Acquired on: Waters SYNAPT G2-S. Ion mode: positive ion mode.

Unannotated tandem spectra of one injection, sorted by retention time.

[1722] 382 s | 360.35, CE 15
strong (>30%): 268.30 360.36
medium (5-30%): 91.05 113.08 210.89 218.92 255.75 279.13 315.16 352.77

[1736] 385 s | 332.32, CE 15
strong (>30%): 240.26 332.32
medium (5-30%): 91.05
weak (<5%): 87.80 139.95 174.00 219.01 240.02 263.15 281.69

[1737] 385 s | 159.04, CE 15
strong (>30%): 62.99 87.02 89.00 116.02 123.97 124.41 125.64

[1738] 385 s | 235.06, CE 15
strong (>30%): 57.24 59.06 129.20 164.96 166.94 188.70 210.09 235.05

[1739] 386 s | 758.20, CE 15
strong (>30%): 281.04 282.05 341.01 429.08 503.10 758.21
medium (5-30%): 147.06 207.03 221.08 326.96

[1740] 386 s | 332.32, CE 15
strong (>30%): 240.26 332.32
medium (5-30%): 91.05 241.27 264.80
weak (<5%): 130.03 138.95 165.97 242.27 288.64

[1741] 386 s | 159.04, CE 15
strong (>30%): 78.98 101.00 139.96

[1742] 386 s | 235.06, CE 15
strong (>30%): 63.54 81.06 90.60 101.79 134.00 140.95 159.04 235.05 235.06

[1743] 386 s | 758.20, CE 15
strong (>30%): 221.08 281.04 282.05 341.01
medium (5-30%): 147.06 207.03 342.01 343.01 415.03 758.19

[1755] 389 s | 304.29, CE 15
strong (>30%): 91.05 128.15 128.23 165.57 212.23 222.37 238.68 247.95 276.00 304.30

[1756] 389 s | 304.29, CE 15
strong (>30%): 56.05 101.67 188.03 204.85 212.23 304.29
medium (5-30%): 58.06 168.56 174.06 272.94

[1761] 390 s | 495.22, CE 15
strong (>30%): 180.42 192.04 223.05 264.05 264.06 280.91 341.67 364.18 426.10 460.95

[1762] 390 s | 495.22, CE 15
strong (>30%): 192.04 264.06 334.65 341.08 442.19
medium (5-30%): 85.10 243.11 321.60 349.00 424.50

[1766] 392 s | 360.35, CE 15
strong (>30%): 178.40 268.29 360.35 360.36
medium (5-30%): 50.23 93.15 275.06 276.05 332.79 342.54

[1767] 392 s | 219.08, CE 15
strong (>30%): 183.06
medium (5-30%): 98.97 109.03 111.01 129.22 136.61 153.05 158.04 184.07 212.36

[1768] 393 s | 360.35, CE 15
strong (>30%): 91.05 268.30 269.30 360.35
medium (5-30%): 92.06 156.45 193.22 251.11 268.59 313.54

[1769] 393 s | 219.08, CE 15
strong (>30%): 91.64 109.03 183.06 185.06
medium (5-30%): 62.76 65.73 85.99 111.00 154.05 183.36

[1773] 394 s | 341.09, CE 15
strong (>30%): 139.18 175.45 181.14 192.04 193.12 240.22 260.14 264.06 281.14 292.34

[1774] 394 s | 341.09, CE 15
strong (>30%): 97.07 105.31 192.04 240.22 240.23 262.55 264.05 281.04 292.65 314.46

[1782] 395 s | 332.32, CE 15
strong (>30%): 240.26 332.32
medium (5-30%): 89.32 91.05 138.95 139.80 212.02 241.26 241.27
weak (<5%): 201.01

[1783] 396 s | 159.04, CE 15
strong (>30%): 55.95 74.09 81.00 88.03 97.01 113.00 119.02 129.38 131.05 131.06

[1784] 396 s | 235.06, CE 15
strong (>30%): 186.07 235.05
medium (5-30%): 138.95 152.11 157.03 166.99 194.51 233.10

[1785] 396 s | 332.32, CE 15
strong (>30%): 240.26 332.32
medium (5-30%): 91.05 138.95 241.27 261.06
weak (<5%): 176.96 194.97 202.98 219.01

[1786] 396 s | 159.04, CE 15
strong (>30%): 87.03 101.32 130.04 131.01 159.06

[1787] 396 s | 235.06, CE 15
strong (>30%): 76.07 101.08 122.95 138.95 139.95 199.07 199.08 201.00 207.03 235.05

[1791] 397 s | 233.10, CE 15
strong (>30%): 77.63 90.49 125.02 144.10 176.92 186.18 197.08
medium (5-30%): 80.83 155.66 223.24

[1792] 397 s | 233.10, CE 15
strong (>30%): 197.08
medium (5-30%): 78.32 91.28 125.02 126.18 133.86 153.31 156.96 215.09 233.10

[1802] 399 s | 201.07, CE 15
strong (>30%): 50.69 74.13 79.82 86.73 113.00 115.02 117.00 142.71 181.30 196.64

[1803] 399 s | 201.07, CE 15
strong (>30%): 57.21 102.09 111.03 127.04 131.02 144.97 145.07 159.01 159.05 160.05

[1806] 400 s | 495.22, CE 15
strong (>30%): 145.51 149.28 168.38 185.76 192.04 264.06 284.23 342.09 407.71 431.16

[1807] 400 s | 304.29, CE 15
strong (>30%): 91.05 248.46 304.30
medium (5-30%): 63.12 122.95 123.20 158.65 233.51 261.13 285.14

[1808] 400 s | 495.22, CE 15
strong (>30%): 192.04 243.12 341.09 342.09 359.24 410.62 495.21
medium (5-30%): 294.60 303.52 415.39

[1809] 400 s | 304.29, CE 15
strong (>30%): 200.09 212.23 304.29
medium (5-30%): 51.47 91.05 133.47 138.95 202.53 269.51

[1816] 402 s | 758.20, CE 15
strong (>30%): 281.04 341.01 758.20
medium (5-30%): 207.03 282.04 326.95 415.03 431.08 503.09 734.78

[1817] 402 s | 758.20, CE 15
strong (>30%): 147.06 221.08 267.00 281.04 281.05 283.05 341.01 415.02 503.10 758.20

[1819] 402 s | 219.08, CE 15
strong (>30%): 183.06
medium (5-30%): 109.03 184.07 201.07 201.08 219.08
weak (<5%): 110.04 111.01 127.04 160.08

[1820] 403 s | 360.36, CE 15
strong (>30%): 360.35
medium (5-30%): 62.33 91.05 220.97 257.61 268.29 268.30 270.53 343.68 350.37

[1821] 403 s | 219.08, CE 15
strong (>30%): 183.06
medium (5-30%): 84.99 109.03 185.06 201.07 219.09
weak (<5%): 111.02 184.07 205.27

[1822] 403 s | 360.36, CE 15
strong (>30%): 91.05 268.30 328.95 360.36 360.36
medium (5-30%): 137.23 152.12 206.89 214.97 360.34

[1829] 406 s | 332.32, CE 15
strong (>30%): 91.05 240.26 332.33
medium (5-30%): 82.93 104.74 139.01 173.90 201.00 241.27 273.68

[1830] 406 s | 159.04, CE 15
strong (>30%): 99.95 111.14 121.02 127.03 129.03 141.03 142.03

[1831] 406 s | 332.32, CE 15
strong (>30%): 240.26 332.32
medium (5-30%): 91.05
weak (<5%): 58.06 67.07 138.95 241.26 255.15 261.05 276.84

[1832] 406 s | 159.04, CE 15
strong (>30%): 78.98 81.38 113.00 115.05 117.00 127.02
medium (5-30%): 103.02

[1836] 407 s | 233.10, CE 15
strong (>30%): 197.08
medium (5-30%): 92.84 107.01 115.43 125.02 199.07 215.09 230.25 233.09 233.10

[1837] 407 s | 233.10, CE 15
strong (>30%): 99.01 197.08 198.08
medium (5-30%): 103.54 125.02 155.03 199.07 215.09 215.09 233.10

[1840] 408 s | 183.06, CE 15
strong (>30%): 51.45 85.16 97.57 115.42 124.10 129.32 137.69 154.78 156.08 159.00

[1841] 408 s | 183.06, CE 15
strong (>30%): 112.30 124.53 130.95 131.18 146.35
medium (5-30%): 93.00

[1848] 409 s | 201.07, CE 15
strong (>30%): 55.88 62.05 83.98 100.83 113.01 120.44 131.27 135.34 180.02 183.06

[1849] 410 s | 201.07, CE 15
strong (>30%): 109.03 116.69 128.29 134.57 159.04 160.04 166.63 178.32 183.07 199.50

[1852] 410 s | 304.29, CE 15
strong (>30%): 53.25 75.84 104.24 107.39 117.07 119.14 119.26 124.56 212.23 304.29

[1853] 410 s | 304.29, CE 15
strong (>30%): 212.24 304.29
medium (5-30%): 151.45 166.65 188.60 195.38 217.48 219.08 293.76 300.37

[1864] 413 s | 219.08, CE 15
strong (>30%): 183.06
medium (5-30%): 109.03 184.06 184.07 201.07
weak (<5%): 84.99 127.04 148.73 153.05 185.07

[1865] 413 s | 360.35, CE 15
strong (>30%): 360.35
medium (5-30%): 52.46 54.02 91.05 188.85 242.22 268.29 268.30 269.30 279.13

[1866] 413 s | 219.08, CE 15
strong (>30%): 183.06
medium (5-30%): 109.03 184.06 185.06 201.07 219.08
weak (<5%): 141.02 182.06 183.36

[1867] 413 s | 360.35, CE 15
strong (>30%): 268.29 360.35
medium (5-30%): 91.05 127.77 143.60 166.96 194.08 259.49 269.30 346.80

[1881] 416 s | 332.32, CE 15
strong (>30%): 240.26 332.32
medium (5-30%): 51.52 81.04 86.03 91.05 92.06 102.19 241.27 311.85

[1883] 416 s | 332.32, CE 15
strong (>30%): 91.05 240.26 332.32
medium (5-30%): 116.32 138.95 241.27
weak (<5%): 122.95 159.05 202.98 242.65

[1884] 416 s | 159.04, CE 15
strong (>30%): 62.99 69.53 77.00 117.00 117.00 138.14
medium (5-30%): 76.08 89.00 131.02

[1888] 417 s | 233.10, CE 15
strong (>30%): 197.08
medium (5-30%): 99.01 105.78 109.03 125.03 155.03 159.05 198.08 215.09 233.10

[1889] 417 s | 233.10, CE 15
strong (>30%): 197.08
medium (5-30%): 83.01 99.01 110.03 125.02 155.03 159.04 198.08 215.09 233.10

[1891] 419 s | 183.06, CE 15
strong (>30%): 77.15 88.02

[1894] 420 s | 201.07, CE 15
strong (>30%): 86.99 110.71 145.43 149.16 154.55 160.05 170.82 183.06 183.06 183.43

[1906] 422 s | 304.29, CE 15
strong (>30%): 80.36 84.23 91.05 158.09 168.54 208.53 209.06 233.22 249.27 253.70

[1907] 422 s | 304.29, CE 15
strong (>30%): 91.05 136.93 165.70 217.40 290.24 291.51 304.29
medium (5-30%): 60.37 206.99 220.14

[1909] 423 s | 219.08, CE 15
strong (>30%): 183.06
medium (5-30%): 109.03 122.01 127.04 141.02 155.01 182.06 184.06 185.06 201.08

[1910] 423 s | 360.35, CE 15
strong (>30%): 360.35
medium (5-30%): 71.54 91.05 166.96 180.36 226.43 240.01 268.29 268.30 312.90

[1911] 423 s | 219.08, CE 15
strong (>30%): 183.06
medium (5-30%): 109.03 127.04 141.01 184.06 185.06 201.07 206.14 219.08
weak (<5%): 84.99

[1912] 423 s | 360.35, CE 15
strong (>30%): 268.30 360.35
medium (5-30%): 127.22 135.01 182.95 191.96 250.59 269.30 276.99 323.20

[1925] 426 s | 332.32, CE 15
strong (>30%): 240.26 332.32
medium (5-30%): 69.93 91.05 138.95 152.73 190.98
weak (<5%): 61.56 178.26 269.13

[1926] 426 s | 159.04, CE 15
strong (>30%): 90.47 97.77 102.30 118.00 119.00 125.71 141.03

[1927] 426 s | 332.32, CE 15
strong (>30%): 91.05 240.26 332.32
medium (5-30%): 138.95 241.26 261.05 268.19 271.88 295.49 332.32

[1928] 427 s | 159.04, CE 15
strong (>30%): 74.54 80.19 102.00 104.01 129.03 148.02

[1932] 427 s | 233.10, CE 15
strong (>30%): 99.01 101.85 124.10 141.05 158.64 197.07 197.08 203.48 227.40 233.09

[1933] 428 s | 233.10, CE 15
strong (>30%): 197.08
medium (5-30%): 83.01 99.01 125.02 155.03 198.07 198.08 204.57 215.09 233.10

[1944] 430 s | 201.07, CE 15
strong (>30%): 52.05 52.59 68.27 73.51 106.01 118.00 131.02 153.89 159.04 182.41

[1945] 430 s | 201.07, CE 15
strong (>30%): 57.18 65.90 79.37 95.26 101.00 117.00 159.04 166.46 184.20 188.44

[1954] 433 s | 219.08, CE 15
strong (>30%): 183.06
medium (5-30%): 57.42 60.49 69.12 70.45 108.68 109.03 184.06 193.55 219.08

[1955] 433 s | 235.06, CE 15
strong (>30%): 66.28 138.95 149.02 149.35 160.04 194.97 197.40 209.88 210.04 215.59

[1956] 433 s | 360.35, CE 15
strong (>30%): 91.05 268.30 360.35
medium (5-30%): 206.86 245.01 267.62 271.14 286.07 354.62 360.15

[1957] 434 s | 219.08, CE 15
strong (>30%): 183.06
medium (5-30%): 84.99 111.01 114.01 159.04 184.06 201.07 202.07 219.08
weak (<5%): 183.00

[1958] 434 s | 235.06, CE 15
strong (>30%): 109.66 114.22 138.95 195.38 197.08 199.07 219.01 235.05

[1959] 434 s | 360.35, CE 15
strong (>30%): 268.29 360.35
medium (5-30%): 91.05 144.96 182.95 190.96 202.09 220.97 279.13 338.24

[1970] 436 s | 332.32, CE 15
strong (>30%): 91.05 240.26 332.32
medium (5-30%): 88.78 122.95 138.95 162.99 240.27 242.78 306.30

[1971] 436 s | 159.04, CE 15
strong (>30%): 71.08 106.37 110.80 113.00 115.02 116.99 119.96 123.45

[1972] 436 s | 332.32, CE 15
strong (>30%): 240.26 332.32
medium (5-30%): 91.05 138.95 140.97 190.98 201.66 202.98 219.01 241.27

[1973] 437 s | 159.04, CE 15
strong (>30%): 105.15 107.01

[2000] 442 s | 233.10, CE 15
strong (>30%): 197.08 215.09
medium (5-30%): 65.09 69.21 99.01 109.13 150.14 180.43 198.08 233.10

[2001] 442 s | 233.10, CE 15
strong (>30%): 197.08 197.08
medium (5-30%): 67.82 99.01 109.03 142.07 155.03 155.17 199.07 215.09

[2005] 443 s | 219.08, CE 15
strong (>30%): 183.06
medium (5-30%): 108.03 109.03 140.59 184.06 184.07 188.49 201.07 215.33 219.08

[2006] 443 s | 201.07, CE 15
strong (>30%): 51.69 129.04 159.05 170.29 183.06
medium (5-30%): 74.85 87.02 115.39 129.03 131.01

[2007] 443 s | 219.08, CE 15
strong (>30%): 183.06
medium (5-30%): 109.03 184.07 201.07
weak (<5%): 84.99 84.99 185.07 201.07 219.08

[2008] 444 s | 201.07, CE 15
strong (>30%): 62.99 159.04 183.06
medium (5-30%): 59.52 115.02 127.04 129.04 129.18 132.01 201.07

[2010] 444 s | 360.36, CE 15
strong (>30%): 347.03 360.36
medium (5-30%): 55.39 68.65 91.05 139.90 154.98 155.12 221.18 271.20

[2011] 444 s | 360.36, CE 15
strong (>30%): 268.29 360.35
medium (5-30%): 91.05 96.94 107.81 179.98 187.06 269.30 291.54 345.10

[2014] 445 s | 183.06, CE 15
strong (>30%): 50.63 57.68 67.47 72.88 79.94 118.45 124.98 140.29 143.91 161.08

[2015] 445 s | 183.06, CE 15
strong (>30%): 55.61 56.48 105.47 108.03 113.78 165.21 183.19

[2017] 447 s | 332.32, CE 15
strong (>30%): 240.26 332.32
medium (5-30%): 91.05 122.70 241.27
weak (<5%): 90.46 138.95 139.95 278.19 286.69

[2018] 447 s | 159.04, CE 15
strong (>30%): 59.86 86.84 102.87 131.01 138.20
medium (5-30%): 94.31 153.04

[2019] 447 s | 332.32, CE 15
strong (>30%): 240.26 332.32
medium (5-30%): 91.05 138.95 162.98 194.11 201.00 213.09 241.26
weak (<5%): 321.66

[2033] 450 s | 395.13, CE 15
strong (>30%): 51.74 145.87 341.10 342.10 359.11 360.11 377.12 395.13
medium (5-30%): 131.55 395.12

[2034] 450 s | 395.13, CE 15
strong (>30%): 377.12 395.13
medium (5-30%): 140.66 187.00 243.03 303.78 340.73 341.10 385.82 395.14

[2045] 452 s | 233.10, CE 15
strong (>30%): 197.08 197.08
medium (5-30%): 83.01 87.51 99.01 125.02 155.03 198.08 215.09 233.10

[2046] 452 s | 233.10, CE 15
strong (>30%): 197.08
medium (5-30%): 99.01 109.03 125.02 155.03 156.03 198.08 215.09 216.09 233.10

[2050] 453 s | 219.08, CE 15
strong (>30%): 183.06
medium (5-30%): 109.03 184.06 201.07 219.08
weak (<5%): 127.04 165.42 182.06

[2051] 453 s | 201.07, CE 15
strong (>30%): 103.02 103.02 110.03 117.00 117.00 144.08 182.13 183.06 184.06 198.18

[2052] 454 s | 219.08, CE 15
strong (>30%): 183.06
medium (5-30%): 109.03 111.01 127.04 184.07 201.07 219.08
weak (<5%): 84.99

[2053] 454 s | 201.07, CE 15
strong (>30%): 78.99 84.99 87.46 106.96 157.56 159.04 159.05 161.05 183.06 185.07

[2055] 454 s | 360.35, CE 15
strong (>30%): 360.35
medium (5-30%): 52.26 58.55 71.17 80.55 110.04 179.57 180.79 209.64 252.81

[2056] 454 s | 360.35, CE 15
strong (>30%): 360.35 360.37
medium (5-30%): 126.16 136.14 166.02 210.17 219.97 257.45 322.66 348.35

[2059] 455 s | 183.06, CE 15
strong (>30%): 54.43 70.24 85.05 102.96 123.12 144.97 158.74 161.79 176.56 178.86

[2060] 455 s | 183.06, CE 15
strong (>30%): 63.81 94.45 106.34 113.07
medium (5-30%): 94.81

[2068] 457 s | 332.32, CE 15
strong (>30%): 240.26 332.32
medium (5-30%): 91.05 138.95 162.99 261.05
weak (<5%): 92.06 138.08 201.01 317.51

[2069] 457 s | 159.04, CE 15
strong (>30%): 55.59 56.21 56.52 117.11 154.31
medium (5-30%): 98.99 117.00 127.02 131.13

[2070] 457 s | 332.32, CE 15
strong (>30%): 240.26 332.32
medium (5-30%): 91.05 92.06 138.95 138.95 177.96 227.22 241.26 242.27

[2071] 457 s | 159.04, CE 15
strong (>30%): 78.98 103.02 117.00 123.02

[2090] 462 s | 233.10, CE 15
strong (>30%): 197.08
medium (5-30%): 54.66 60.04 125.02 128.97 130.68 148.19 172.00 233.09 233.10

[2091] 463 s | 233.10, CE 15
strong (>30%): 197.08
medium (5-30%): 127.04 198.08 199.07 208.83 215.09 233.10
weak (<5%): 99.01 138.95 155.03

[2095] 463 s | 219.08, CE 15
strong (>30%): 183.06
medium (5-30%): 59.58 77.90 88.73 109.03 182.06 185.06 200.38 201.07 219.08
